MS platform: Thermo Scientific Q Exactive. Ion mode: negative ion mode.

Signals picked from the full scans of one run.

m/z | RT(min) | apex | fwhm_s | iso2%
255.233 | 2.77 | 9.9e7 | 6 | 1
264.636 | 2.77 | 1.4e6 | 5 | -
389.538 | 2.77 | 6.4e6 | 2 | 4
412.197 | 2.77 | 1.1e6 | 7 | -
392.298 | 2.78 | 3.2e6 | 7 | -
667.531 | 2.78 | 3.0e6 | 4 | 15
329.270 | 2.78 | 2.8e6 | 6 | -
554.314 | 2.78 | 1.8e6 | 9 | -
392.265 | 2.78 | 1.3e6 | 5 | -
231.992 | 2.78 | 1.0e6 | 6 | -
365.246 | 2.78 | 1.4e7 | 6 | 31
389.050 | 2.78 | 5.2e6 | 2 | -
409.195 | 2.78 | 4.4e6 | 8 | -
375.275 | 2.79 | 4.4e6 | 9 | -
216.981 | 2.79 | 4.1e6 | 7 | -
659.546 | 2.79 | 1.3e6 | 5 | -
411.193 | 2.79 | 4.3e6 | 8 | -
126.905 | 2.79 | 2.1e6 | 9 | -
361.259 | 2.81 | 1.5e7 | 6 | 3
389.534 | 2.81 | 4.8e6 | 4 | 4
431.300 | 2.81 | 4.0e6 | 5 | -
413.196 | 2.81 | 1.9e6 | 5 | -
78.918 | 2.82 | 2.0e7 | 2 | -
297.047 | 2.82 | 1.2e6 | 7 | -
467.154 | 2.82 | 1.2e6 | 12 | -
532.031 | 2.82 | 9.8e5 | 4 | -
297.243 | 2.82 | 9.8e5 | 5 | -
126.905 | 2.82 | 2.2e6 | 8 | -
155.001 | 2.83 | 1.9e6 | 33 | -
227.201 | 2.83 | 1.2e6 | 7 | -
389.528 | 2.83 | 1.8e6 | 6 | -
417.050 | 2.83 | 1.3e6 | 5 | -
117.019 | 2.83 | 1.2e6 | 4 | -
473.217 | 2.84 | 1.8e7 | 6 | 5
528.262 | 2.84 | 5.3e6 | 5 | -
279.123 | 2.84 | 1.1e6 | 4 | -
488.247 | 2.84 | 1.1e6 | 5 | -
263.628 | 2.84 | 8.7e6 | 6 | -
389.037 | 2.84 | 1.8e6 | 3 | -
78.918 | 2.85 | 1.3e7 | 2 | -
95.952 | 2.86 | 1.3e6 | 11 | -
179.038 | 2.86 | 1.2e6 | 40 | -
270.928 | 2.86 | 1.0e6 | 5 | -
94.980 | 2.86 | 3.3e6 | 9 | -
433.316 | 2.86 | 2.7e6 | 5 | -
445.185 | 2.86 | 1.1e6 | 5 | -
445.199 | 2.87 | 1.4e6 | 5 | -
268.930 | 2.87 | 1.0e6 | 4 | -
512.268 | 2.90 | 2.3e7 | 5 | -
461.249 | 2.90 | 3.5e6 | 5 | -
514.283 | 2.90 | 1.0e8 | 5 | 4
165.040 | 2.90 | 5.5e6 | 4 | -
225.062 | 2.90 | 3.1e6 | 4 | 7
87.008 | 2.90 | 2.1e6 | 6 | -
115.076 | 2.90 | 2.0e6 | 5 | -
491.358 | 2.91 | 1.4e6 | 4 | -
121.029 | 2.93 | 4.2e6 | 12 | -
223.028 | 2.93 | 2.6e6 | 4 | 10
158.061 | 2.93 | 2.3e6 | 7 | -
885.548 | 2.93 | 1.6e6 | 3 | 17
144.045 | 2.93 | 6.7e6 | 4 | -
463.327 | 2.93 | 3.0e6 | 3 | 4
410.200 | 2.93 | 1.8e6 | 6 | -
365.246 | 2.95 | 1.3e7 | 3 | 32
393.277 | 2.95 | 7.1e6 | 4 | 31
439.283 | 2.95 | 1.5e6 | 3 | 32
192.066 | 2.95 | 1.1e6 | 5 | -
330.134 | 2.96 | 1.2e6 | 3 | -
554.346 | 2.97 | 1.6e7 | 5 | -
602.345 | 2.97 | 1.3e7 | 5 | 7
578.345 | 2.97 | 5.2e6 | 5 | -
599.319 | 2.97 | 3.7e6 | 5 | -
626.346 | 2.97 | 2.8e6 | 5 | 22
524.277 | 2.97 | 2.3e6 | 5 | -
580.362 | 2.97 | 2.0e6 | 5 | -
584.383 | 2.97 | 1.3e6 | 5 | -
530.279 | 2.97 | 1.3e6 | 5 | -
242.176 | 2.97 | 1.3e6 | 4 | -
619.288 | 2.97 | 4.9e6 | 5 | 9
452.278 | 2.97 | 3.9e6 | 5 | -
501.281 | 2.97 | 1.1e6 | 5 | -
582.377 | 2.99 | 2.1e7 | 6 | -
558.333 | 2.99 | 1.2e7 | 6 | 30
530.301 | 2.99 | 9.2e6 | 5 | 31
480.309 | 2.99 | 7.1e6 | 6 | 5
578.301 | 2.99 | 6.9e6 | 5 | 30
500.278 | 2.99 | 3.5e6 | 6 | -
554.302 | 2.99 | 3.2e6 | 5 | 24
524.298 | 2.99 | 1.4e6 | 6 | -
464.301 | 2.99 | 1.3e6 | 7 | 16
600.323 | 2.99 | 1.2e6 | 5 | -
556.319 | 2.99 | 1.1e6 | 5 | -
453.281 | 2.99 | 9.7e5 | 5 | -
73.029 | 3.00 | 1.1e6 | 49 | -
172.040 | 3.02 | 1.6e6 | 12 | -
159.056 | 3.03 | 9.8e5 | 33 | -
179.038 | 3.05 | 1.2e6 | 3 | -
71.013 | 3.05 | 9.7e5 | 14 | -
224.067 | 3.07 | 1.3e6 | 11 | -
141.017 | 3.11 | 2.0e6 | 42 | -
816.530 | 3.11 | 1.1e6 | 34 | -
134.894 | 3.12 | 1.9e6 | 15 | -
85.999 | 3.14 | 2.2e6 | 39 | -
179.038 | 3.17 | 1.2e6 | 4 | -
840.574 | 3.24 | 2.2e6 | 35 | 15
864.574 | 3.24 | 1.2e6 | 35 | -
119.017 | 3.28 | 3.3e6 | 47 | -
179.038 | 3.30 | 1.2e6 | 13 | -
179.038 | 3.44 | 1.1e6 | 3 | -
179.038 | 3.48 | 1.0e6 | 1 | -
406.167 | 3.54 | 3.9e7 | 7 | 3
95.025 | 3.55 | 1.0e6 | 37 | -
179.038 | 3.55 | 1.1e6 | 21 | -
92.928 | 3.58 | 1.1e6 | 28 | -
94.980 | 3.60 | 3.2e6 | 46 | -
126.905 | 3.71 | 1.4e6 | 48 | -
158.061 | 3.82 | 1.1e7 | 30 | -
279.233 | 3.92 | 1.0e6 | 17 | -
255.233 | 3.99 | 6.6e6 | 11 | 1
80.916 | 3.99 | 6.6e6 | 19 | -
78.919 | 3.99 | 5.7e6 | 19 | -
293.176 | 4.14 | 4.2e6 | 9 | 2
329.152 | 4.14 | 1.1e6 | 9 | 31
161.009 | 4.14 | 1.0e6 | 20 | -
189.004 | 4.15 | 2.7e6 | 20 | 2
89.024 | 4.15 | 1.9e6 | 23 | -
117.019 | 4.17 | 1.9e6 | 21 | -
223.996 | 4.19 | 9.8e5 | 12 | -
248.997 | 4.20 | 8.1e6 | 18 | 5
101.024 | 4.23 | 1.3e6 | 21 | -
157.123 | 4.28 | 1.5e6 | 10 | -
555.272 | 4.29 | 1.8e6 | 5 | 5
512.268 | 4.33 | 1.6e6 | 8 | -
241.073 | 4.33 | 3.4e6 | 4 | -
514.283 | 4.33 | 2.9e6 | 8 | 3
762.507 | 4.34 | 1.3e6 | 4 | -
95.025 | 4.35 | 2.0e6 | 4 | -
87.009 | 4.35 | 1.7e6 | 20 | -
844.563 | 4.38 | 1.3e6 | 7 | -
840.530 | 4.38 | 2.3e6 | 6 | -
868.605 | 4.38 | 9.7e5 | 6 | -
864.574 | 4.40 | 1.5e6 | 6 | -
405.910 | 4.40 | 1.4e6 | 5 | -
841.534 | 4.40 | 1.1e6 | 6 | -
816.530 | 4.41 | 3.5e6 | 7 | -
840.574 | 4.41 | 2.7e6 | 7 | -
94.980 | 4.43 | 1.0e6 | 3 | -
818.528 | 4.43 | 1.4e6 | 7 | -
94.980 | 4.46 | 1.1e6 | 6 | -
406.429 | 4.47 | 2.3e6 | 7 | -
406.167 | 4.47 | 3.0e8 | 14 | 4
405.905 | 4.48 | 2.2e6 | 3 | -
119.017 | 4.48 | 1.3e6 | 31 | -
792.530 | 4.49 | 1.6e6 | 9 | -
378.132 | 4.50 | 1.6e6 | 13 | -
366.161 | 4.50 | 2.0e6 | 17 | -
816.574 | 4.50 | 1.1e6 | 8 | 17
406.430 | 4.53 | 2.0e6 | 7 | -
849.317 | 4.53 | 9.7e5 | 20 | -
442.143 | 4.54 | 2.1e6 | 21 | -
405.897 | 4.54 | 1.1e6 | 2 | -
405.911 | 4.56 | 1.4e6 | 6 | 4
254.981 | 4.65 | 1.6e6 | 22 | 5
168.066 | 6.62 | 4.1e6 | 87 | -
150.056 | 6.63 | 1.3e6 | 86 | -
204.043 | 6.74 | 1.0e6 | 83 | -
293.176 | 6.98 | 3.1e6 | 17 | -
329.152 | 6.98 | 1.1e6 | 16 | -
287.611 | 7.17 | 2.0e6 | 4 | -
288.619 | 7.17 | 1.6e6 | 4 | -
295.609 | 7.17 | 2.4e6 | 4 | -
219.037 | 7.19 | 2.9e6 | 51 | -
514.283 | 7.19 | 3.5e7 | 4 | 4
480.309 | 7.19 | 7.8e6 | 4 | -
554.301 | 7.19 | 6.2e6 | 4 | 29
512.268 | 7.19 | 5.1e6 | 4 | -
452.278 | 7.19 | 4.0e6 | 4 | 4
582.377 | 7.19 | 3.0e6 | 4 | 7
602.301 | 7.19 | 2.7e6 | 4 | 32
554.346 | 7.19 | 2.3e6 | 3 | 5
296.617 | 7.19 | 2.1e6 | 4 | -
602.345 | 7.19 | 1.3e6 | 3 | 7
558.332 | 7.20 | 2.7e7 | 4 | 32
530.301 | 7.20 | 2.1e7 | 4 | 30
578.301 | 7.20 | 1.3e7 | 4 | 30
599.319 | 7.20 | 5.9e6 | 4 | 7
619.288 | 7.20 | 5.9e6 | 4 | 9
500.278 | 7.20 | 2.6e6 | 4 | 4
556.317 | 7.20 | 2.2e6 | 4 | -
524.299 | 7.20 | 2.0e6 | 4 | -
524.277 | 7.20 | 1.8e6 | 4 | -
221.034 | 7.20 | 9.6e5 | 49 | -
464.301 | 7.55 | 9.9e5 | 6 | -
299.985 | 7.71 | 1.1e6 | 44 | -
356.983 | 7.72 | 2.1e6 | 44 | -
354.986 | 7.72 | 1.9e6 | 43 | -
462.989 | 7.72 | 1.5e6 | 43 | -
464.986 | 7.72 | 1.1e6 | 43 | -
327.486 | 7.72 | 1.0e6 | 43 | -
328.484 | 7.76 | 1.9e6 | 43 | -
